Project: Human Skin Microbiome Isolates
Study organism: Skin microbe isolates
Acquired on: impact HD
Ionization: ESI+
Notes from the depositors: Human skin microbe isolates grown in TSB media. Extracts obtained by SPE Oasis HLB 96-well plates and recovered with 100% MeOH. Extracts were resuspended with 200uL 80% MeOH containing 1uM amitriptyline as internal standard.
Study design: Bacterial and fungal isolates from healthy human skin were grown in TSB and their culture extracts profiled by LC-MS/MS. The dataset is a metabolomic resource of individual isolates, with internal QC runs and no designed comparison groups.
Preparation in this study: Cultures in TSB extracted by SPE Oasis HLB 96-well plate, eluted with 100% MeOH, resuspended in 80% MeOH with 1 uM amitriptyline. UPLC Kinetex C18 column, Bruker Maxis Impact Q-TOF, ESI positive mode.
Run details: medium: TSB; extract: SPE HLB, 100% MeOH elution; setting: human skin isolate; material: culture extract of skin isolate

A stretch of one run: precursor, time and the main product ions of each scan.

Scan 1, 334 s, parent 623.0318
540.004  1000; 623.031  865; 477.985  386; 558.015  324; 393.965  287; 475.990  240; 455.983  228; 331.944  169; 413.970  163; 415.967  156; 351.951  96; 541.008  86; 289.931  81; 457.978  66; 395.960  55; 373.958  53; 269.926  49; 290.916  49; 333.941  48; 329.948  47; 287.936  44; 353.947  43; 291.928  43; 311.937  40; 125.969  39; 349.956  39; 274.921  37; 478.982  35; 309.942  34

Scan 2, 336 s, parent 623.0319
540.004  1000; 623.031  842; 477.986  388; 558.014  333; 475.990  270; 393.965  270; 455.983  214; 413.971  171; 331.944  146; 415.966  146; 351.952  105; 541.005  100; 457.979  71; 289.931  68; 353.947  63; 291.927  53; 287.937  53; 269.924  52; 290.915  48; 395.959  46; 373.958  44; 333.939  44; 125.968  42; 478.983  41; 329.949  38; 349.955  36; 411.975  35; 274.920  35

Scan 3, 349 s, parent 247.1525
124.064  1000; 148.067  185; 120.057  148; 154.052  87; 103.029  70; 165.093  61; 107.033  52

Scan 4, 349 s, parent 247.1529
124.064  1000; 148.065  341; 120.057  197; 154.054  135; 165.094  121; 83.033  108; 119.062  59

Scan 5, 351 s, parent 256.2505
256.251  1000; 102.066  141; 88.049  104; 158.134  42; 74.032  41

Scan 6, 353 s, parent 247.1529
124.063  1000; 148.066  291; 120.058  258; 154.054  209; 125.066  113; 98.034  90; 149.065  90; 165.093  84; 107.038  66; 83.033  65; 148.990  49

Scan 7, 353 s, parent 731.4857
194.984  1000; 537.486  164; 731.487  147; 538.486  139; 644.002  85; 519.255  74; 195.988  50; 363.167  43; 577.471  36

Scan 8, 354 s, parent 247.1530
124.063  1000; 148.066  323; 120.057  167; 98.034  91; 154.053  79; 153.046  71; 83.035  57; 125.065  54; 107.037  52

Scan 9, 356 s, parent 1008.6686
685.450  1000; 1008.667  814; 441.267  552; 686.451  446; 227.161  438; 455.305  354; 324.210  334; 342.216  304; 568.396  299; 328.176  257; 199.163  201; 667.459  201; 395.260  191; 86.068  178; 245.172  174; 459.272  167; 554.350  163; 780.550  161; 437.298  157; 668.466  156; 683.426  144; 326.235  142; 895.578  142; 343.291  122; 990.664  120; 980.666  115; 687.454  110; 649.454  104; 540.403  100; 896.578  100; 229.103  98; 442.275  97; 550.387  96; 457.253  90; 877.559  90; 569.412  89

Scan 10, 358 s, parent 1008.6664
685.451  1000; 1008.664  877; 686.451  381; 437.299  321; 227.158  316; 568.395  315; 455.305  299; 441.262  264; 324.210  247; 550.390  221; 667.449  207; 554.348  192; 360.204  167; 328.181  165; 245.172  160; 201.105  156; 395.262  142; 342.215  140; 442.268  140; 586.380  139; 683.427  138; 540.397  133; 199.163  131; 342.192  128; 895.576  127; 569.396  125; 896.587  125; 526.355  113; 456.315  112; 213.144  103; 668.448  103; 990.659  90; 980.660  90; 991.665  89; 536.344  87; 981.673  87

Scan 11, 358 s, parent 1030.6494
1030.645  1000; 707.442  17; 181.842  15

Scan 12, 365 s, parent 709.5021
537.486  1000; 538.491  375; 95.058  180; 299.247  88; 539.489  83; 707.465  76; 239.226  72; 123.093  70; 97.075  56; 313.256  53

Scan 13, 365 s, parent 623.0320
540.004  1000; 623.032  796; 477.985  397; 558.015  360; 393.965  243; 475.989  233; 455.982  212; 413.971  158; 331.944  142; 415.967  133; 351.951  96; 289.932  95; 541.007  92; 287.936  59; 457.978  58; 353.948  56; 395.960  56; 333.942  50; 411.974  47; 291.927  47; 245.923  47; 290.917  47; 269.925  45; 559.017  41; 125.968  40; 373.957  39; 329.951  39; 274.919  38; 352.937  37; 204.958  37; 349.954  36; 371.960  34; 478.983  33; 311.937  33

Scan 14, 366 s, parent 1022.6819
685.449  1000; 1022.680  894; 441.264  527; 686.455  503; 582.409  406; 451.313  370; 227.160  315; 469.322  276; 328.177  244; 338.224  239; 356.235  205; 554.355  179; 583.413  179; 342.190  172; 681.486  157; 667.437  145; 199.164  144; 909.596  133; 564.403  127; 572.362  122; 459.276  119; 442.266  112; 1004.671  106; 796.516  104; 86.069  101; 470.322  97; 810.523  89; 697.441  88; 360.207  86; 586.384  85; 995.686  78; 910.607  76; 229.105  75; 326.232  75; 452.321  73; 455.279  72

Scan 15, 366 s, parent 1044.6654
1044.664  1000; 443.086  10; 1041.568  9; 182.991  7; 317.057  7

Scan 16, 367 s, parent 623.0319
540.004  1000; 623.032  847; 477.986  417; 558.015  332; 393.965  303; 475.989  247; 455.982  222; 413.971  171; 415.968  152; 331.945  147; 541.008  95; 351.952  90; 289.931  79; 457.979  76; 269.924  55; 353.949  55; 287.937  54; 329.948  53; 291.926  52; 290.916  51; 125.969  45; 311.936  43; 333.939  43; 373.957  43; 395.959  41; 274.921  38; 309.942  37; 416.950  36; 478.983  36; 559.019  33; 494.002  33; 349.957  33; 391.968  32; 352.937  32

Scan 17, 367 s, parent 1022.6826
685.451  1000; 1022.680  754; 441.267  408; 686.454  366; 469.325  313; 227.160  292; 451.312  244; 582.412  237; 328.178  204; 338.225  199; 356.234  170; 342.195  159; 681.482  152; 554.351  143; 229.104  134; 909.595  116; 697.438  115; 687.454  115; 1004.675  111; 360.203  107; 199.164  98; 245.172  97; 910.599  96; 442.270  95; 564.399  94; 470.326  90; 796.511  88; 201.106  86; 326.235  84; 395.257  79; 565.401  77; 583.414  77; 455.282  76; 526.358  75; 994.681  72; 86.070  71

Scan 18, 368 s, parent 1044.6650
1044.665  1000; 173.005  7; 299.039  7; 182.987  7; 931.573  6

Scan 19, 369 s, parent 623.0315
540.004  1000; 623.032  844; 477.986  400; 558.016  345; 475.990  268; 393.964  241; 455.982  210; 415.968  154; 331.944  145; 413.971  143; 289.931  98; 351.953  96; 541.008  92; 457.979  84; 269.924  50; 125.968  50; 287.934  44; 274.921  42; 373.959  42; 290.917  41; 333.939  41; 311.937  40; 391.967  39; 353.946  39; 291.928  38; 329.947  38; 245.921  38; 395.961  36; 559.018  35; 352.935  35; 247.920  34

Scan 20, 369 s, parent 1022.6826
685.451  1000; 1022.681  818; 441.266  510; 686.454  461; 582.410  426; 469.323  408; 338.223  334; 227.159  317; 328.176  222; 356.235  214; 451.310  214; 554.351  181; 564.398  174; 245.172  169; 681.483  162; 583.413  151; 697.437  150; 229.104  147; 1004.672  141; 909.591  138; 360.203  133; 342.194  129; 326.234  116; 442.269  111; 572.363  111; 86.068  110; 199.163  109; 201.106  107; 470.329  102; 687.459  101; 667.442  99; 1005.678  96; 910.598  92; 423.252  87; 395.260  86; 455.283  86

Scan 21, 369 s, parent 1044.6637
1044.664  1000; 707.428  9; 708.436  7

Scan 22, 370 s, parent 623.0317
540.004  1000; 623.032  833; 477.985  405; 558.014  339; 393.963  273; 475.991  239; 455.983  221; 413.971  167; 331.945  126; 415.966  125; 541.005  103; 351.952  91; 289.931  82; 457.979  71; 478.982  52; 290.916  52; 269.925  50; 353.947  48; 395.960  46; 311.937  46; 373.958  45; 333.940  44; 309.944  43; 287.935  42; 559.017  41; 291.928  38; 329.949  37; 349.955  37; 267.928  35

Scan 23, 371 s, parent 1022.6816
685.451  1000; 1022.681  743; 441.267  483; 686.455  398; 469.323  352; 227.159  333; 582.411  290; 338.224  285; 451.313  267; 328.178  200; 356.235  188; 681.483  164; 697.440  164; 909.592  160; 442.270  158; 564.400  157; 554.357  153; 572.361  137; 199.162  132; 1004.667  128; 245.172  114; 229.102  109; 342.193  103; 994.686  103; 201.108  97; 395.262  94; 687.456  91; 452.314  91; 470.325  90; 459.274  87; 360.202  86; 357.306  84; 583.415  84; 536.339  77; 86.068  73; 682.481  73

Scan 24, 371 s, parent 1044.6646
1044.666  1000; 800.484  21; 707.435  11; 299.043  10; 182.987  10; 931.572  9

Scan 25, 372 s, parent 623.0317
540.004  1000; 623.032  918; 477.985  364; 558.014  345; 475.989  238; 393.964  215; 455.983  198; 413.972  142; 415.966  141; 331.944  128; 541.009  108; 351.952  91; 289.931  69; 457.979  64; 353.947  52; 287.936  49; 290.916  46; 329.950  45; 269.924  44; 395.961  44; 333.940  43; 373.958  41; 311.937  38; 291.929  37

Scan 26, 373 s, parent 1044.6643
1044.667  1000; 172.999  38; 753.462  37; 299.040  36; 186.912  33; 182.985  32

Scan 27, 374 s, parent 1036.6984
1036.696  1000; 685.451  970; 441.266  392; 686.453  384; 596.427  275; 227.160  268; 352.240  266; 483.340  227; 328.177  217; 465.327  183; 554.352  180; 342.194  154; 578.416  148; 370.250  145; 199.166  131; 923.610  127; 360.203  122; 229.105  120; 597.428  120; 245.171  118; 695.495  113; 711.458  111; 86.069  109; 455.285  105; 423.255  93; 395.259  91; 667.439  91; 1018.691  88; 484.344  85; 572.365  81; 442.267  77; 810.526  77; 687.451  75; 326.238  71; 466.334  71; 1008.704  70

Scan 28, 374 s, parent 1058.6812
1058.681  1000; 945.586  6; 814.490  5

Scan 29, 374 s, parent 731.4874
194.985  1000; 537.488  185; 731.489  168; 538.490  109; 195.987  58; 559.466  38; 540.500  30; 95.058  30; 239.225  26; 496.285  25; 729.478  25

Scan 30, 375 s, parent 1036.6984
685.450  1000; 1036.697  799; 441.266  508; 686.454  383; 227.161  371; 483.341  312; 596.426  295; 352.240  283; 465.329  239; 328.177  238; 370.252  218; 229.104  175; 554.353  160; 695.495  156; 923.613  152; 342.194  150; 199.163  143; 578.416  139; 1018.687  133; 597.431  124; 442.268  123; 86.069  120; 245.171  120; 711.457  110; 484.343  110; 667.440  108; 360.206  106; 455.282  105; 687.458  101; 201.107  98; 395.259  96; 572.365  94; 459.279  93; 924.614  87; 1008.700  86; 1019.686  83

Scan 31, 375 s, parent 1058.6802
1058.680  1000

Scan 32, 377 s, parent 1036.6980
685.451  1000; 1036.697  805; 441.266  480; 686.455  361; 596.426  324; 483.340  317; 227.160  312; 352.240  310; 328.177  228; 465.328  213; 370.251  202; 554.352  170; 342.193  159; 578.416  159; 695.497  141; 245.172  139; 86.069  138; 229.103  137; 199.163  132; 923.614  127; 597.430  115; 442.270  113; 360.202  113; 1018.684  112; 711.457  111; 667.442  108; 395.259  106; 201.107  98; 484.343  93; 526.358  88; 572.366  87; 687.455  83; 1019.689  79; 459.276  77; 810.525  77; 924.611  75

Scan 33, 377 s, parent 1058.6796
1058.679  1000; 707.430  11; 945.597  6

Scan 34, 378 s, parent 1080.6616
1080.664  1000; 1062.654  73; 1063.655  45; 738.490  31; 1064.655  22; 729.411  19

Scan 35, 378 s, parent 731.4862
194.986  1000; 537.483  214; 731.485  160; 538.493  83; 539.496  36; 559.470  32; 195.991  28

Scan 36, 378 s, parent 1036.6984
685.451  1000; 1036.698  917; 441.266  493; 686.451  396; 227.160  342; 483.338  341; 596.425  297; 352.239  284; 328.177  268; 465.329  262; 554.353  255; 199.165  206; 695.501  202; 578.418  196; 370.252  191; 923.607  155; 597.427  154; 229.104  153; 342.194  153; 245.172  151; 711.458  140; 687.451  138; 360.205  136; 326.233  128; 423.254  125; 667.441  120; 572.366  118; 459.280  113; 86.070  113; 484.345  112; 455.280  107; 586.385  105; 1008.707  97; 924.613  97; 442.272  95; 1018.684  91

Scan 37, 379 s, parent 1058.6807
1058.680  1000; 814.494  10; 707.433  8; 946.598  7

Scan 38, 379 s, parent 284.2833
284.284  1000; 88.048  176; 102.065  127; 95.064  61; 71.057  54; 116.081  44; 130.098  41; 109.078  40

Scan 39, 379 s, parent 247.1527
124.064  1000; 148.066  271; 120.057  149; 107.036  76; 83.032  52

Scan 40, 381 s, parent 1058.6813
1058.677  1000; 753.472  25
